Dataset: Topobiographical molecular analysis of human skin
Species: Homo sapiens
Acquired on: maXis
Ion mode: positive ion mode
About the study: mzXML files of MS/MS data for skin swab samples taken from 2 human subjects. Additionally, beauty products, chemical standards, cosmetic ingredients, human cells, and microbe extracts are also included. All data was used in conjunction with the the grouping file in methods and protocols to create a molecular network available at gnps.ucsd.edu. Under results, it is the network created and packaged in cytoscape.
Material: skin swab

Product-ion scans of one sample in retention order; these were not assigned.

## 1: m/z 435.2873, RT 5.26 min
(119.084,666)|(120.089,594)|(121.039,880)|(121.067,475)|(133.065,594)|(135.079,594)|(137.074,618)|(147.044,666)|(171.102,999)|(267.199,666)|(271.090,547)|(372.254,523)|(417.269,689)|(418.222,571)

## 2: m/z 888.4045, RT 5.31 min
(107.084,97)|(189.087,101)|(215.139,89)|(241.078,97)|(243.188,93)|(294.888,89)|(298.150,118)|(353.160,93)|(541.330,110)|(650.362,164)|(732.621,105)|(817.906,97)|(885.436,110)|(888.391,999)

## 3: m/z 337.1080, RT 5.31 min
(86.060,92)|(101.057,84)|(126.059,88)|(159.117,92)|(189.155,76)|(207.959,80)|(223.956,76)|(280.160,76)|(309.178,84)|(314.197,80)|(315.121,84)|(318.167,108)|(319.221,80)|(335.213,999)

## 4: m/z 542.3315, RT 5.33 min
(98.982,125)|(107.086,69)|(119.085,64)|(122.069,66)|(125.000,105)|(184.072,999)|(185.077,83)|(199.171,94)|(227.121,69)|(244.057,64)|(293.177,69)|(407.328,66)|(411.286,64)|(529.608,66)

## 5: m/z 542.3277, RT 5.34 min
(109.069,155)|(125.094,123)|(151.078,96)|(165.134,119)|(184.071,999)|(185.076,119)|(273.137,96)|(292.207,127)|(398.926,103)|(434.201,96)|(491.374,127)|(501.612,100)|(524.260,96)|(542.320,625)

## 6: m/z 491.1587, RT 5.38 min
(105.032,85)|(149.058,175)|(160.988,35)|(178.998,33)|(184.074,43)|(249.041,27)|(267.051,25)|(285.065,22)|(334.094,999)|(335.099,86)|(371.077,75)|(389.091,35)|(475.105,112)|(476.110,36)

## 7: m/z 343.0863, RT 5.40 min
(105.032,653)|(149.059,999)|(150.060,94)|(150.982,96)|(163.075,487)|(164.077,115)|(204.973,94)|(227.129,86)|(265.012,139)|(267.015,198)|(283.023,284)|(285.028,195)|(341.095,134)|(343.082,696)

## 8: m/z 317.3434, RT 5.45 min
(97.101,76)|(105.032,278)|(106.038,142)|(135.081,80)|(141.123,135)|(149.058,999)|(150.062,236)|(153.050,80)|(154.091,80)|(165.055,80)|(187.156,83)|(189.088,80)|(256.152,80)|(297.114,83)

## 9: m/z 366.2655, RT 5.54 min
(95.084,90)|(105.061,87)|(146.079,79)|(158.085,109)|(195.102,94)|(207.140,83)|(216.114,90)|(236.113,83)|(307.143,94)|(331.274,94)|(341.130,140)|(348.248,109)|(349.258,189)|(366.261,999)

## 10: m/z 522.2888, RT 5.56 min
(125.000,158)|(135.113,68)|(149.062,189)|(161.127,65)|(184.072,999)|(185.074,248)|(193.087,101)|(251.130,68)|(293.103,141)|(337.273,374)|(487.334,73)|(491.286,76)|(507.507,73)|(520.339,597)

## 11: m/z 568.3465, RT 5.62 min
(124.997,68)|(133.081,55)|(155.075,55)|(184.073,999)|(185.071,66)|(199.170,81)|(294.881,57)|(297.173,68)|(329.195,70)|(442.718,62)|(551.326,68)|(565.295,60)|(566.317,147)|(568.339,528)

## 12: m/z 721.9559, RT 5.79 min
(133.084,219)|(227.199,936)|(228.203,299)|(245.133,131)|(305.152,160)|(317.208,160)|(349.200,152)|(447.256,126)|(711.451,257)|(713.432,198)|(718.434,181)|(719.464,872)|(719.964,468)|(721.946,999)

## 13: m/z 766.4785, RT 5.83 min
(133.081,129)|(177.111,190)|(227.200,999)|(228.202,170)|(438.107,95)|(451.214,150)|(499.312,102)|(754.962,122)|(755.995,95)|(763.390,163)|(763.491,336)|(763.995,353)|(764.492,150)|(766.469,792)

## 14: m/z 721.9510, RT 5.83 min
(133.085,96)|(199.092,122)|(227.198,999)|(228.204,107)|(229.203,105)|(443.297,107)|(622.665,84)|(702.927,96)|(710.946,151)|(711.459,200)|(713.943,189)|(719.465,514)|(719.964,392)|(721.943,941)

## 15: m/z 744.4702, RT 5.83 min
(133.085,130)|(177.110,87)|(227.199,999)|(228.202,263)|(261.125,118)|(463.239,87)|(631.777,87)|(708.443,103)|(732.965,94)|(733.464,160)|(741.475,408)|(741.976,471)|(742.414,87)|(742.477,157)

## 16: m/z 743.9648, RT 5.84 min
(133.088,108)|(177.111,131)|(227.199,926)|(228.202,201)|(415.221,100)|(419.229,104)|(586.003,104)|(592.350,131)|(726.435,120)|(732.955,158)|(733.468,374)|(735.442,143)|(741.473,999)|(741.983,552)

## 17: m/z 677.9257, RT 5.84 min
(133.087,130)|(227.199,999)|(228.203,395)|(337.105,340)|(365.135,391)|(366.141,229)|(666.924,201)|(667.430,115)|(667.924,162)|(669.401,225)|(669.899,146)|(675.436,612)|(675.937,308)|(677.917,675)

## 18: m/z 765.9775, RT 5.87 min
(111.042,129)|(133.082,105)|(227.198,999)|(228.202,129)|(305.156,113)|(375.204,133)|(556.324,121)|(667.403,105)|(724.922,117)|(754.981,133)|(755.965,129)|(763.489,718)|(764.000,679)|(765.969,937)

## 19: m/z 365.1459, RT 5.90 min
(99.055,644)|(117.054,773)|(126.017,773)|(131.104,709)|(182.113,644)|(192.079,644)|(199.060,677)|(235.207,741)|(266.024,741)|(306.280,644)|(336.383,741)|(349.254,805)|(354.215,644)|(363.176,999)

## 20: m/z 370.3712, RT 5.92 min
(91.053,66)|(105.032,66)|(120.105,93)|(129.066,60)|(148.090,63)|(155.083,63)|(182.089,66)|(196.204,66)|(211.131,69)|(268.267,155)|(330.130,63)|(368.148,126)|(368.245,43)|(370.368,999)

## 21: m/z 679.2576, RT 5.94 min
(150.017,98)|(157.085,102)|(164.078,83)|(207.103,87)|(246.159,98)|(253.219,106)|(281.180,98)|(335.220,138)|(337.104,669)|(338.107,212)|(355.157,169)|(365.136,999)|(366.138,177)|(458.340,106)

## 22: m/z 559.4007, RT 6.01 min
(125.102,73)|(184.082,65)|(229.088,68)|(243.155,62)|(277.203,62)|(291.192,999)|(292.197,104)|(293.205,154)|(294.209,78)|(311.192,73)|(411.690,62)|(443.243,81)|(496.793,68)|(524.356,86)

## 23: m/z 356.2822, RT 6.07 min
(104.063,53)|(105.033,506)|(106.038,64)|(127.144,53)|(139.111,53)|(163.074,999)|(166.093,61)|(195.063,69)|(227.128,133)|(313.180,75)|(313.285,59)|(331.194,53)|(336.675,69)|(356.279,93)

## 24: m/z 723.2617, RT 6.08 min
(135.082,46)|(143.088,40)|(158.130,55)|(177.111,46)|(215.051,40)|(216.143,55)|(270.014,42)|(365.136,50)|(381.109,999)|(382.111,204)|(383.108,132)|(385.231,55)|(445.109,61)|(721.448,61)

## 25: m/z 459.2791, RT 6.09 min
(135.081,168)|(163.074,104)|(173.097,136)|(174.100,91)|(191.105,999)|(192.107,430)|(235.131,118)|(253.140,147)|(309.206,289)|(310.043,77)|(310.214,115)|(316.004,102)|(323.167,118)|(457.360,115)

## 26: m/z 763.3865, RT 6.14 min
(146.981,54)|(175.106,39)|(199.133,40)|(215.028,37)|(255.173,37)|(365.134,192)|(366.133,49)|(408.782,37)|(418.077,43)|(421.229,999)|(422.235,202)|(423.091,46)|(435.095,105)|(726.408,37)

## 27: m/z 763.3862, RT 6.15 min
(105.033,126)|(127.111,97)|(131.086,110)|(141.090,77)|(163.075,110)|(221.054,77)|(277.091,77)|(321.139,103)|(365.129,161)|(366.140,135)|(415.243,74)|(421.230,999)|(422.238,158)|(423.232,87)

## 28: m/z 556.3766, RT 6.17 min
(109.101,108)|(133.082,83)|(227.201,999)|(228.201,168)|(345.199,85)|(349.181,118)|(357.207,100)|(365.130,65)|(438.207,63)|(547.856,193)|(548.359,245)|(550.316,108)|(550.830,93)|(551.335,105)

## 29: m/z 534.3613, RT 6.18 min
(99.046,113)|(111.044,82)|(133.085,97)|(155.068,97)|(227.198,999)|(228.206,274)|(245.149,113)|(267.150,92)|(525.845,471)|(526.343,192)|(526.538,90)|(528.321,184)|(528.818,115)|(534.353,909)

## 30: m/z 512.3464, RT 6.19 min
(227.198,999)|(228.202,221)|(248.106,59)|(261.129,77)|(328.200,57)|(393.202,61)|(503.829,345)|(504.328,327)|(504.836,175)|(506.305,134)|(506.807,122)|(507.311,79)|(510.341,77)|(512.342,499)

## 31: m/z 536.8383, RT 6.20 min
(95.013,88)|(227.200,999)|(228.202,91)|(233.174,88)|(241.113,88)|(369.864,105)|(525.840,165)|(526.337,151)|(528.324,193)|(528.828,333)|(534.353,407)|(534.851,179)|(535.319,175)|(536.833,656)

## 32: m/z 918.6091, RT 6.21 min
(227.199,687)|(228.199,144)|(236.956,59)|(247.934,80)|(321.931,125)|(431.940,71)|(433.943,80)|(565.962,128)|(566.951,66)|(657.962,81)|(677.974,274)|(789.988,263)|(901.572,118)|(918.601,999)

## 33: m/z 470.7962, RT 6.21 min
(89.055,83)|(109.123,80)|(215.177,93)|(227.198,999)|(228.207,239)|(236.147,239)|(249.046,103)|(331.206,186)|(362.192,100)|(459.798,176)|(460.806,149)|(462.277,411)|(462.784,216)|(470.795,385)

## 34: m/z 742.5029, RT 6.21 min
(97.060,61)|(145.120,59)|(177.114,78)|(227.199,939)|(228.203,172)|(245.158,49)|(283.200,51)|(394.163,55)|(399.174,98)|(725.461,393)|(726.486,178)|(727.469,57)|(738.914,49)|(742.497,999)

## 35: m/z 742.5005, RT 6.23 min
(113.060,83)|(126.097,90)|(145.119,128)|(147.083,80)|(177.110,108)|(227.200,999)|(228.203,298)|(335.115,94)|(428.189,83)|(516.821,94)|(725.461,434)|(726.463,128)|(739.456,118)|(742.498,524)

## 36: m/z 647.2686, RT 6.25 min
(120.958,98)|(203.097,80)|(255.228,129)|(335.123,818)|(336.126,171)|(337.103,999)|(338.109,178)|(365.132,115)|(366.144,94)|(371.174,108)|(444.821,87)|(451.247,91)|(583.326,91)|(645.488,101)

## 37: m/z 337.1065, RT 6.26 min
(112.967,69)|(116.972,69)|(133.086,69)|(151.098,76)|(193.191,69)|(198.998,76)|(219.168,66)|(264.192,79)|(275.117,72)|(293.156,72)|(309.122,66)|(316.136,72)|(335.124,174)|(337.103,999)

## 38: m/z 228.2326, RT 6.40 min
(95.044,65)|(141.961,68)|(145.923,59)|(149.138,71)|(151.039,68)|(181.941,74)|(184.941,62)|(186.116,59)|(186.948,59)|(195.112,140)|(209.148,62)|(209.197,68)|(226.223,59)|(228.230,999)

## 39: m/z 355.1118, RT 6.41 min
(91.053,48)|(95.086,46)|(117.093,52)|(165.069,106)|(166.074,77)|(226.082,52)|(229.039,45)|(267.157,50)|(296.303,48)|(313.285,75)|(331.160,45)|(331.308,50)|(353.260,66)|(355.110,999)

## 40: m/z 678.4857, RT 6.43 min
(133.085,187)|(155.099,119)|(177.112,115)|(210.043,104)|(230.133,101)|(291.226,137)|(297.187,104)|(337.107,119)|(365.134,323)|(366.144,230)|(379.287,97)|(661.451,126)|(662.462,190)|(678.476,999)

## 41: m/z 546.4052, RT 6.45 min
(133.085,394)|(134.090,174)|(147.017,227)|(165.085,242)|(199.141,174)|(238.161,197)|(291.230,273)|(335.256,257)|(403.233,242)|(441.309,212)|(529.370,999)|(530.375,568)|(531.377,204)|(544.343,212)

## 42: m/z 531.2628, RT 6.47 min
(89.059,529)|(121.105,490)|(124.078,490)|(133.086,451)|(135.116,451)|(142.935,646)|(192.920,470)|(199.124,470)|(224.057,451)|(451.302,705)|(452.391,784)|(485.351,627)|(511.016,529)|(529.347,999)

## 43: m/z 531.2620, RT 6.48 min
(135.089,68)|(142.939,97)|(176.100,65)|(217.194,74)|(219.123,68)|(383.274,77)|(427.296,88)|(451.308,77)|(452.392,157)|(453.945,80)|(471.302,74)|(529.238,97)|(529.349,196)|(531.256,999)

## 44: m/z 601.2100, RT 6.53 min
(133.084,59)|(149.052,62)|(259.188,69)|(286.236,59)|(320.755,57)|(323.982,59)|(473.343,560)|(474.349,387)|(475.350,112)|(479.156,64)|(563.342,64)|(594.394,62)|(596.391,62)|(601.206,999)

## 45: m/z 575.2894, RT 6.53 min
(107.009,16)|(142.937,92)|(195.058,24)|(221.074,16)|(239.085,26)|(287.147,25)|(407.271,16)|(451.297,18)|(455.336,61)|(456.333,36)|(471.330,43)|(495.324,20)|(496.421,28)|(575.283,999)

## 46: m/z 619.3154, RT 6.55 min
(142.937,33)|(173.116,28)|(195.060,49)|(239.087,33)|(243.124,56)|(243.164,27)|(265.099,48)|(283.112,40)|(287.144,30)|(427.303,33)|(499.357,114)|(500.359,40)|(515.357,36)|(619.308,999)

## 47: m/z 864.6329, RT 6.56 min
(102.071,51)|(179.070,58)|(185.774,53)|(213.233,47)|(257.089,51)|(257.162,49)|(283.260,60)|(291.080,49)|(313.208,47)|(326.125,49)|(549.349,51)|(620.312,60)|(847.608,177)|(864.623,999)

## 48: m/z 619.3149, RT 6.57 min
(133.083,16)|(142.938,39)|(188.101,16)|(237.073,22)|(239.088,32)|(266.115,17)|(320.215,16)|(499.360,126)|(500.363,70)|(515.343,41)|(539.349,27)|(539.422,24)|(540.451,32)|(619.309,999)

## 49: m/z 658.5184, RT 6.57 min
(97.098,95)|(309.184,137)|(366.682,95)|(381.210,120)|(459.288,95)|(543.388,324)|(561.396,999)|(562.400,390)|(563.405,162)|(577.369,113)|(641.486,260)|(642.483,106)|(643.491,127)|(658.509,739)

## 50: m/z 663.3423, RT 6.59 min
(142.937,32)|(149.023,30)|(195.058,23)|(221.071,19)|(265.101,26)|(283.116,29)|(323.254,20)|(543.383,164)|(544.391,57)|(545.381,22)|(559.379,26)|(562.394,32)|(583.437,28)|(663.336,999)

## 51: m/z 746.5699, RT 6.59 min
(126.064,51)|(199.133,49)|(210.115,86)|(309.187,54)|(335.228,49)|(441.259,73)|(566.342,69)|(649.448,189)|(650.451,77)|(661.345,49)|(729.539,129)|(730.533,124)|(738.483,51)|(746.563,999)

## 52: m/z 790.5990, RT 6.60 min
(102.065,588)|(123.077,470)|(212.132,450)|(222.142,450)|(284.057,470)|(309.185,431)|(327.206,490)|(337.419,529)|(337.712,470)|(444.389,549)|(481.246,431)|(506.661,431)|(591.371,529)|(773.547,999)

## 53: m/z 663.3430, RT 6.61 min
(124.080,55)|(142.938,69)|(146.089,83)|(177.110,90)|(195.062,100)|(221.136,59)|(239.084,60)|(265.168,67)|(287.147,57)|(543.385,325)|(544.393,82)|(563.405,57)|(583.441,110)|(663.337,999)

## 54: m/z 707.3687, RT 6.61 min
(239.086,46)|(265.159,36)|(283.262,42)|(309.124,47)|(365.135,61)|(543.391,32)|(587.411,313)|(588.421,103)|(589.423,40)|(605.428,55)|(606.426,43)|(607.427,52)|(703.538,46)|(707.362,999)

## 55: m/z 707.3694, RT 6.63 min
(111.075,227)|(183.053,180)|(365.134,323)|(366.130,173)|(383.177,204)|(587.418,999)|(588.413,413)|(605.431,419)|(606.426,389)|(607.415,180)|(627.468,311)|(703.539,221)|(704.515,185)|(704.561,191)

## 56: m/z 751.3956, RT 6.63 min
(102.065,128)|(177.115,121)|(215.162,121)|(283.261,200)|(631.434,313)|(632.443,182)|(647.425,137)|(649.463,200)|(650.454,313)|(651.459,219)|(671.490,225)|(672.496,152)|(748.555,152)|(751.387,999)

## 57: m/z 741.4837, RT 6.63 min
(155.102,61)|(220.825,70)|(263.046,61)|(283.262,230)|(284.261,65)|(413.195,65)|(415.770,63)|(520.148,72)|(605.410,61)|(644.494,999)|(645.496,340)|(646.496,99)|(649.450,578)|(729.541,67)

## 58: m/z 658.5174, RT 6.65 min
(124.988,265)|(146.090,231)|(265.160,239)|(269.175,222)|(283.262,350)|(309.181,231)|(337.104,239)|(413.196,222)|(435.324,213)|(456.754,213)|(597.446,248)|(641.491,999)|(642.486,393)|(643.520,290)

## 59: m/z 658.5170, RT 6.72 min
(133.085,65)|(177.111,85)|(221.135,70)|(265.173,68)|(283.258,191)|(309.192,62)|(315.285,71)|(337.211,55)|(349.211,52)|(397.241,47)|(460.278,58)|(641.482,408)|(642.486,182)|(658.509,999)

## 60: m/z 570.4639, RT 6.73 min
(177.110,111)|(221.139,53)|(255.229,216)|(265.163,53)|(271.260,56)|(283.175,64)|(321.232,63)|(327.196,105)|(371.227,135)|(372.228,111)|(537.346,53)|(553.431,428)|(554.436,254)|(570.458,999)

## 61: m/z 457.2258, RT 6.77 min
(105.974,869)|(172.120,912)|(177.164,869)|(195.121,999)|(271.257,825)|(277.008,912)|(333.171,869)|(378.365,608)|(397.299,869)|(401.204,825)|(413.212,825)|(454.309,912)|(454.687,999)|(455.341,825)

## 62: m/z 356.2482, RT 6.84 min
(106.046,535)|(107.084,790)|(109.102,930)|(115.039,581)|(147.114,558)|(155.176,581)|(163.073,674)|(165.127,558)|(197.224,999)|(235.265,581)|(295.285,767)|(331.290,837)|(337.271,627)|(354.312,767)

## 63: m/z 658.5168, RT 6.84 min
(120.958,49)|(134.085,59)|(177.115,77)|(209.111,47)|(298.273,61)|(315.287,120)|(327.199,53)|(331.185,67)|(415.260,65)|(459.274,53)|(551.981,49)|(619.198,49)|(641.484,248)|(658.509,999)

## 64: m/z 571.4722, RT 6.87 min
(125.126,107)|(133.083,404)|(221.135,182)|(223.150,120)|(265.165,169)|(283.168,213)|(309.193,146)|(309.269,129)|(371.226,511)|(372.224,280)|(454.848,111)|(553.429,999)|(554.436,351)|(555.430,177)

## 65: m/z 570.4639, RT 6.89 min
(133.087,124)|(177.114,108)|(265.159,158)|(315.286,121)|(327.228,84)|(359.316,87)|(365.126,87)|(371.226,363)|(372.231,101)|(373.236,101)|(553.430,568)|(554.432,192)|(556.450,108)|(570.457,999)

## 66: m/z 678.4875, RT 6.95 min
(99.047,134)|(124.078,140)|(187.099,146)|(203.018,140)|(270.950,146)|(283.202,152)|(283.257,177)|(329.202,134)|(337.104,311)|(353.164,134)|(365.135,579)|(366.136,256)|(443.338,146)|(678.482,999)

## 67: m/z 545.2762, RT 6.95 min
(137.130,62)|(142.936,97)|(196.766,57)|(220.155,57)|(230.112,57)|(233.150,57)|(313.123,62)|(329.212,121)|(413.242,59)|(465.384,78)|(466.413,280)|(542.798,59)|(543.215,89)|(545.271,999)

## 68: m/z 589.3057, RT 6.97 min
(142.935,77)|(151.033,62)|(239.080,81)|(281.240,81)|(282.129,79)|(465.375,47)|(469.341,144)|(470.356,103)|(485.350,44)|(510.436,116)|(511.454,47)|(569.364,44)|(579.366,50)|(589.298,999)

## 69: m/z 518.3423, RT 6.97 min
(125.095,70)|(143.102,80)|(173.144,73)|(177.093,76)|(232.737,70)|(239.149,126)|(247.083,80)|(282.251,166)|(421.352,999)|(422.353,349)|(423.365,100)|(438.377,279)|(439.374,96)|(462.243,73)

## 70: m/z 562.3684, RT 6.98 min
(133.085,129)|(134.088,54)|(135.100,57)|(283.183,98)|(352.171,54)|(365.278,68)|(421.346,98)|(465.376,681)|(466.384,193)|(467.385,59)|(482.406,999)|(483.404,195)|(484.412,86)|(487.358,152)

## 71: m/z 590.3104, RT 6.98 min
(127.991,76)|(142.937,236)|(239.086,112)|(243.117,66)|(267.170,76)|(282.123,80)|(283.109,87)|(469.349,325)|(470.350,92)|(485.343,80)|(510.436,103)|(551.358,94)|(552.366,87)|(590.302,999)

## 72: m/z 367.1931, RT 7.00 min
(95.088,52)|(98.973,50)|(116.953,48)|(141.951,52)|(154.986,52)|(243.103,106)|(303.150,91)|(321.153,69)|(323.157,82)|(328.149,50)|(339.159,59)|(365.134,999)|(365.198,85)|(365.267,78)

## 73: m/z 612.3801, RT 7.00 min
(175.098,53)|(177.106,58)|(199.093,53)|(233.086,55)|(343.251,53)|(371.280,53)|(384.209,63)|(399.204,53)|(415.247,70)|(487.359,451)|(488.361,105)|(531.386,999)|(531.504,55)|(532.392,270)

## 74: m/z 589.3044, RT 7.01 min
(133.087,32)|(142.937,28)|(193.044,28)|(239.087,22)|(243.148,21)|(298.164,25)|(315.283,22)|(377.262,22)|(469.346,72)|(485.346,28)|(509.408,33)|(510.331,21)|(510.431,78)|(589.298,999)

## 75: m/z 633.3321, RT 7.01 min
(115.109,65)|(151.033,41)|(237.070,46)|(239.087,109)|(283.113,51)|(287.145,46)|(377.255,41)|(510.454,39)|(513.378,178)|(514.380,130)|(553.356,65)|(554.457,43)|(630.253,42)|(633.326,999)

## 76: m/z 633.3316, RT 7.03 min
(133.081,33)|(142.936,101)|(195.057,33)|(239.085,64)|(271.261,29)|(287.147,36)|(333.237,34)|(337.100,27)|(513.374,108)|(514.380,53)|(553.358,36)|(553.428,38)|(554.461,40)|(633.326,999)

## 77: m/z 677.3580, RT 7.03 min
(102.073,81)|(240.101,84)|(337.104,143)|(365.137,233)|(366.143,124)|(425.955,78)|(513.383,133)|(553.384,81)|(557.404,164)|(666.935,81)|(669.963,84)|(675.437,81)|(675.476,93)|(677.352,999)

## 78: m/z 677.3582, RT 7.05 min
(142.938,69)|(221.138,39)|(239.083,51)|(337.103,127)|(338.107,41)|(365.135,141)|(397.300,36)|(509.340,40)|(557.402,303)|(558.411,78)|(576.439,42)|(675.344,36)|(675.476,54)|(677.353,999)

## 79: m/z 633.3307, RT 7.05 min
(133.085,102)|(177.110,158)|(210.122,75)|(221.145,91)|(311.288,97)|(312.296,75)|(371.228,89)|(513.375,122)|(514.374,102)|(535.307,83)|(553.431,196)|(631.427,80)|(631.458,111)|(633.324,999)

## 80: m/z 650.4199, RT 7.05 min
(114.100,98)|(215.148,102)|(264.832,110)|(311.262,125)|(333.977,106)|(337.108,235)|(338.109,168)|(371.228,129)|(553.435,521)|(554.424,133)|(570.456,999)|(571.458,537)|(572.460,165)|(575.411,235)

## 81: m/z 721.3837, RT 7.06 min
(133.090,41)|(243.122,36)|(265.154,48)|(287.144,35)|(309.129,38)|(311.293,127)|(541.040,35)|(601.429,277)|(602.431,104)|(618.427,37)|(620.451,55)|(621.444,37)|(641.485,34)|(721.378,999)

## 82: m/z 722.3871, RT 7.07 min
(133.085,155)|(142.939,147)|(199.127,106)|(235.789,118)|(243.155,106)|(272.271,106)|(311.290,289)|(340.960,110)|(365.139,159)|(601.425,926)|(602.433,375)|(621.440,122)|(641.481,179)|(722.377,999)

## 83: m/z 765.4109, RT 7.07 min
(124.081,65)|(173.118,55)|(284.115,55)|(305.192,60)|(315.287,57)|(397.198,102)|(645.454,270)|(646.456,142)|(663.454,85)|(664.474,172)|(666.465,82)|(740.527,65)|(745.996,60)|(765.402,999)

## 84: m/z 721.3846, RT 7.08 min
(133.084,55)|(146.093,55)|(177.109,79)|(265.943,63)|(283.110,61)|(309.196,75)|(311.295,89)|(365.134,93)|(601.427,303)|(602.434,159)|(619.434,75)|(641.483,67)|(686.297,65)|(721.376,999)

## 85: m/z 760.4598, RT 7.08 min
(253.180,57)|(254.126,59)|(397.209,59)|(406.216,57)|(411.460,55)|(427.219,134)|(645.449,72)|(659.510,99)|(663.465,999)|(664.468,389)|(665.462,92)|(677.342,72)|(757.539,129)|(758.546,97)

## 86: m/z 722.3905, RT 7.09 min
(133.085,210)|(161.122,152)|(239.085,269)|(311.292,234)|(381.067,164)|(397.202,169)|(443.288,152)|(601.429,502)|(602.436,421)|(603.422,181)|(608.632,152)|(641.482,222)|(642.480,152)|(722.382,999)

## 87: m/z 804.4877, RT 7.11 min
(133.086,99)|(232.122,103)|(273.696,106)|(311.292,118)|(325.271,330)|(326.274,156)|(405.229,372)|(427.217,99)|(689.471,140)|(707.496,999)|(708.488,399)|(709.504,118)|(723.474,205)|(801.537,129)

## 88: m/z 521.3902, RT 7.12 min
(118.056,314)|(123.115,303)|(290.165,247)|(295.691,269)|(308.169,269)|(370.732,314)|(439.232,269)|(462.337,247)|(476.322,281)|(512.347,314)|(512.863,999)|(513.371,707)|(513.868,370)|(515.344,359)

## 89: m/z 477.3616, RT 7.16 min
(133.086,147)|(177.114,131)|(295.691,233)|(328.747,106)|(330.296,111)|(370.734,147)|(373.211,123)|(393.800,102)|(468.844,995)|(469.345,622)|(469.845,274)|(471.321,999)|(472.321,156)|(477.357,925)

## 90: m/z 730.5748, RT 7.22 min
(115.108,74)|(137.135,44)|(173.153,180)|(174.155,67)|(175.134,58)|(231.194,134)|(232.193,65)|(233.174,108)|(289.234,58)|(397.192,69)|(399.197,56)|(429.750,46)|(713.541,101)|(730.566,999)

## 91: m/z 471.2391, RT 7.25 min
(92.055,56)|(111.115,61)|(142.934,67)|(195.123,106)|(199.169,67)|(257.073,58)|(258.085,72)|(347.238,61)|(347.315,64)|(391.337,95)|(392.374,67)|(407.819,64)|(451.266,61)|(471.237,999)
